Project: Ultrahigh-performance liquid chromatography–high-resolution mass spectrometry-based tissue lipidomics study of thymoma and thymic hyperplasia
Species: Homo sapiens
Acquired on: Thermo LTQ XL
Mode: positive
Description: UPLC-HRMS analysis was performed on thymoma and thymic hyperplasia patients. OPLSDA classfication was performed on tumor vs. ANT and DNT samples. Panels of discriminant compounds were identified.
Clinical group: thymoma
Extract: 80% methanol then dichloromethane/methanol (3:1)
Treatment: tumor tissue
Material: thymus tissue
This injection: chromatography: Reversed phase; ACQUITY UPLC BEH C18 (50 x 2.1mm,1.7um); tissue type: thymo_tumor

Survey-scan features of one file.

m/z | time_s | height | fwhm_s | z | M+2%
794.846 | 428 | 2.2e4 | 28 | - | -
757.571 | 428 | 2.1e4 | 13 | 2 | -
761.305 | 428 | 1.9e4 | 12 | - | -
168.684 | 428 | 1.8e4 | 9 | - | -
760.759 | 428 | 1.8e4 | 12 | - | -
758.024 | 428 | 1.7e4 | 6 | 3 | -
759.053 | 428 | 1.6e4 | 16 | 3 | -
758.092 | 428 | 1.5e4 | 9 | - | -
758.059 | 428 | 1.4e4 | 9 | - | -
759.122 | 428 | 1.4e4 | 11 | - | -
764.673 | 428 | 1.4e4 | 19 | - | -
796.521 | 428 | 1.4e4 | 17 | - | -
752.540 | 428 | 1.3e4 | 15 | - | -
758.016 | 428 | 1.1e4 | 6 | - | -
190.754 | 428 | 8.4e3 | 12 | - | -
189.645 | 429 | 7.0e4 | 19 | 2 | -
758.274 | 429 | 3.4e4 | 14 | 1 | -
758.289 | 429 | 3.4e4 | 10 | 2 | -
758.313 | 429 | 2.8e4 | 10 | 1 | -
758.904 | 429 | 2.5e4 | 9 | 2 | -
758.882 | 429 | 2.5e4 | 12 | 2 | -
758.842 | 429 | 2.3e4 | 15 | 3 | -
429.191 | 429 | 2.0e4 | 12 | - | -
759.106 | 429 | 1.7e4 | 8 | 3 | -
759.862 | 429 | 1.3e4 | 10 | 3 | -
760.098 | 429 | 1.1e4 | 6 | - | -
757.869 | 429 | 1.1e4 | 9 | 3 | -
760.912 | 429 | 1.1e4 | 9 | 3 | -
761.270 | 429 | 8.6e3 | 12 | 3 | -
758.298 | 430 | 3.9e4 | 8 | 2 | -
758.852 | 430 | 3.4e4 | 12 | 2 | -
198.712 | 430 | 3.1e4 | 7 | - | -
758.834 | 430 | 3.0e4 | 15 | 2 | -
759.838 | 430 | 2.2e4 | 12 | - | -
759.848 | 430 | 1.6e4 | 5 | - | -
759.012 | 430 | 1.6e4 | 10 | 3 | -
875.538 | 430 | 1.4e4 | 12 | - | -
759.002 | 430 | 1.4e4 | 6 | 3 | -
760.293 | 430 | 1.3e4 | 14 | - | -
757.911 | 430 | 1.3e4 | 6 | 3 | -
273.493 | 431 | 3.3e4 | 8 | - | -
758.859 | 431 | 3.2e4 | 12 | 2 | -
758.267 | 431 | 2.9e4 | 12 | 2 | -
758.890 | 431 | 2.6e4 | 9 | 2 | -
758.949 | 431 | 2.4e4 | 11 | 3 | -
758.180 | 431 | 2.3e4 | 8 | - | -
758.213 | 431 | 2.3e4 | 10 | - | -
758.190 | 431 | 2.2e4 | 9 | - | -
1172.327 | 431 | 1.9e4 | 12 | - | -
758.969 | 431 | 1.7e4 | 9 | 3 | -
759.870 | 431 | 1.7e4 | 10 | - | -
759.021 | 431 | 1.5e4 | 14 | 3 | -
759.894 | 431 | 1.4e4 | 8 | 2 | -
758.042 | 431 | 1.4e4 | 10 | - | -
759.204 | 431 | 1.3e4 | 10 | - | -
759.141 | 431 | 1.3e4 | 14 | - | -
198.706 | 431 | 1.2e4 | 16 | - | -
759.937 | 431 | 1.2e4 | 12 | - | -
761.058 | 431 | 1.2e4 | 14 | - | -
1185.840 | 431 | 1.1e4 | 11 | - | -
761.500 | 431 | 7.3e3 | 7 | - | -
759.621 | 432 | 8.0e4 | 6 | 1 | 17
758.371 | 432 | 4.4e4 | 12 | 3 | -
758.786 | 432 | 2.9e4 | 15 | 2 | -
758.756 | 432 | 2.9e4 | 10 | - | -
758.867 | 432 | 2.9e4 | 14 | 2 | -
758.158 | 432 | 1.8e4 | 15 | - | -
759.195 | 432 | 1.8e4 | 14 | 1 | -
965.679 | 432 | 1.7e4 | 9 | - | -
758.993 | 432 | 1.6e4 | 11 | 3 | -
764.312 | 432 | 1.5e4 | 13 | - | -
618.034 | 432 | 1.4e4 | 12 | - | -
760.773 | 432 | 1.3e4 | 8 | - | -
757.891 | 432 | 1.3e4 | 5 | 3 | -
762.007 | 432 | 1.2e4 | 13 | - | -
758.007 | 432 | 1.1e4 | 8 | - | -
279.732 | 432 | 7.4e3 | 9 | - | -
758.477 | 433 | 8.4e4 | 16 | 1 | 25
759.676 | 433 | 4.0e4 | 12 | 1 | -
758.340 | 433 | 3.4e4 | 13 | - | -
198.713 | 433 | 3.3e4 | 10 | - | -
758.826 | 433 | 2.5e4 | 15 | 3 | -
758.306 | 433 | 2.5e4 | 18 | 2 | -
758.910 | 433 | 2.0e4 | 13 | - | -
759.789 | 433 | 1.8e4 | 19 | - | -
759.092 | 433 | 1.7e4 | 12 | 3 | -
759.082 | 433 | 1.6e4 | 15 | 3 | -
757.903 | 433 | 1.1e4 | 6 | 3 | -
761.595 | 434 | 3.8e4 | 12 | - | -
758.085 | 434 | 1.5e4 | 11 | - | -
759.798 | 434 | 1.5e4 | 12 | - | -
760.521 | 434 | 1.5e4 | 11 | - | -
759.069 | 434 | 1.4e4 | 14 | - | -
192.984 | 434 | 1.2e4 | 12 | - | -
757.995 | 434 | 1.0e4 | 5 | - | -
192.855 | 434 | 2.4e4 | 12 | - | -
784.385 | 434 | 1.9e4 | 5 | 2 | -
794.603 | 434 | 1.9e4 | 12 | - | -
786.545 | 434 | 1.6e4 | 5 | - | -
784.363 | 434 | 1.4e4 | 10 | - | -
759.764 | 434 | 9.4e3 | 8 | - | -
784.513 | 435 | 5.5e4 | 14 | 1 | -
717.589 | 435 | 5.0e4 | 12 | 1 | -
759.681 | 435 | 2.5e4 | 11 | - | -
742.574 | 435 | 2.2e4 | 14 | 1 | -
171.463 | 435 | 1.9e4 | 10 | - | -
758.312 | 435 | 1.9e4 | 9 | 1 | -
758.195 | 435 | 1.8e4 | 6 | - | -
171.352 | 435 | 1.8e4 | 10 | - | -
758.955 | 435 | 1.8e4 | 6 | - | -
784.268 | 435 | 1.4e4 | 7 | - | -
759.641 | 436 | 5.0e4 | 6 | - | -
196.399 | 436 | 1.9e4 | 14 | - | -
820.581 | 436 | 1.7e4 | 15 | 1 | -
784.898 | 436 | 1.5e4 | 4 | - | -
192.977 | 436 | 1.2e4 | 11 | - | -
758.074 | 436 | 1.1e4 | 10 | - | -
784.521 | 437 | 6.2e4 | 14 | 1 | -
784.505 | 437 | 4.7e4 | 10 | 1 | -
784.485 | 437 | 4.2e4 | 12 | 1 | -
785.659 | 437 | 3.4e4 | 12 | - | -
760.544 | 437 | 3.1e4 | 5 | - | -
784.727 | 437 | 2.4e4 | 15 | - | -
785.506 | 437 | 1.9e4 | 9 | - | -
736.584 | 437 | 1.4e4 | 6 | - | -
785.445 | 437 | 1.3e4 | 7 | - | -
784.231 | 437 | 9.1e3 | 9 | - | -
1142.276 | 437 | 9.0e3 | 13 | - | -
196.273 | 437 | 8.7e3 | 9 | - | -
1111.647 | 437 | 7.8e3 | 11 | - | -
784.685 | 438 | 4.2e4 | 12 | 1 | 31
784.669 | 438 | 3.6e4 | 12 | 1 | -
784.446 | 438 | 2.5e4 | 7 | 3 | -
785.685 | 438 | 1.9e4 | 10 | 1 | -
690.505 | 438 | 1.7e4 | 16 | - | -
784.346 | 438 | 1.3e4 | 12 | - | -
787.143 | 438 | 7.2e3 | 13 | - | -
784.479 | 439 | 5.0e4 | 7 | 1 | -
196.831 | 439 | 3.8e4 | 9 | - | -
784.697 | 439 | 3.7e4 | 13 | 1 | 35
702.577 | 439 | 2.9e4 | 12 | - | -
792.603 | 439 | 2.7e4 | 6 | - | -
785.477 | 439 | 2.3e4 | 8 | - | -
198.716 | 439 | 2.1e4 | 11 | - | -
785.667 | 439 | 2.0e4 | 16 | - | -
429.198 | 439 | 1.7e4 | 9 | - | -
784.421 | 439 | 1.6e4 | 11 | 3 | -
782.589 | 439 | 1.6e4 | 14 | - | -
784.303 | 439 | 1.4e4 | 10 | 2 | -
784.333 | 439 | 1.2e4 | 13 | - | -
758.630 | 440 | 7.4e4 | 4 | - | -
784.653 | 440 | 6.8e4 | 11 | 1 | -
784.463 | 440 | 2.8e4 | 8 | 1 | -
198.719 | 440 | 2.3e4 | 6 | - | -
784.773 | 440 | 1.8e4 | 8 | - | -
784.255 | 440 | 8.9e3 | 8 | - | -
785.623 | 441 | 7.6e4 | 13 | - | -
784.530 | 441 | 5.4e4 | 10 | 1 | 18
784.674 | 441 | 3.1e4 | 5 | - | -
784.394 | 441 | 2.4e4 | 7 | 2 | -
784.849 | 441 | 1.4e4 | 11 | - | -
785.455 | 441 | 1.3e4 | 9 | - | -
770.566 | 441 | 9.4e3 | 15 | - | -
794.604 | 442 | 1.9e4 | 5 | - | -
900.549 | 442 | 1.4e4 | 11 | - | -
766.497 | 442 | 1.3e4 | 7 | 1 | -
785.705 | 442 | 1.2e4 | 11 | - | -
784.798 | 442 | 1.0e4 | 7 | - | -
812.541 | 442 | 8.3e3 | 7 | - | -
358.367 | 442 | 7.8e3 | 22 | - | -
758.508 | 442 | 3.5e4 | 6 | - | -
784.832 | 442 | 1.0e4 | 11 | - | -
618.033 | 442 | 9.6e3 | 6 | - | -
769.591 | 442 | 9.4e3 | 12 | - | -
782.544 | 442 | 7.2e3 | 11 | - | -
758.456 | 443 | 1.3e4 | 6 | - | -
784.269 | 443 | 7.2e3 | 5 | - | -
766.508 | 444 | 2.6e4 | 6 | 1 | -
632.523 | 444 | 1.3e4 | 8 | - | -
780.552 | 445 | 7.0e4 | 12 | 1 | -
855.574 | 445 | 2.2e4 | 14 | 1 | -
768.587 | 445 | 2.0e4 | 14 | - | -
767.585 | 445 | 8.8e3 | 5 | - | -
727.573 | 445 | 8.0e3 | 9 | - | -
759.530 | 446 | 1.1e4 | 10 | - | -
788.516 | 446 | 8.2e3 | 8 | - | -
139.122 | 446 | 7.6e3 | 13 | - | -
706.572 | 447 | 1.1e4 | 7 | - | -
808.557 | 447 | 9.1e3 | 5 | - | -
795.607 | 447 | 9.0e3 | 14 | - | -
758.709 | 447 | 7.5e3 | 6 | - | -
854.571 | 448 | 4.7e4 | 13 | - | -
798.616 | 448 | 1.6e4 | 16 | - | -
198.720 | 448 | 1.3e4 | 8 | - | -
625.501 | 448 | 8.2e3 | 12 | - | -
436.340 | 448 | 7.7e3 | 18 | - | -
762.598 | 449 | 8.6e3 | 8 | 1 | -
690.542 | 450 | 4.3e4 | 11 | 1 | -
113.107 | 450 | 3.9e4 | 28 | - | -
705.564 | 450 | 2.6e4 | 15 | - | -
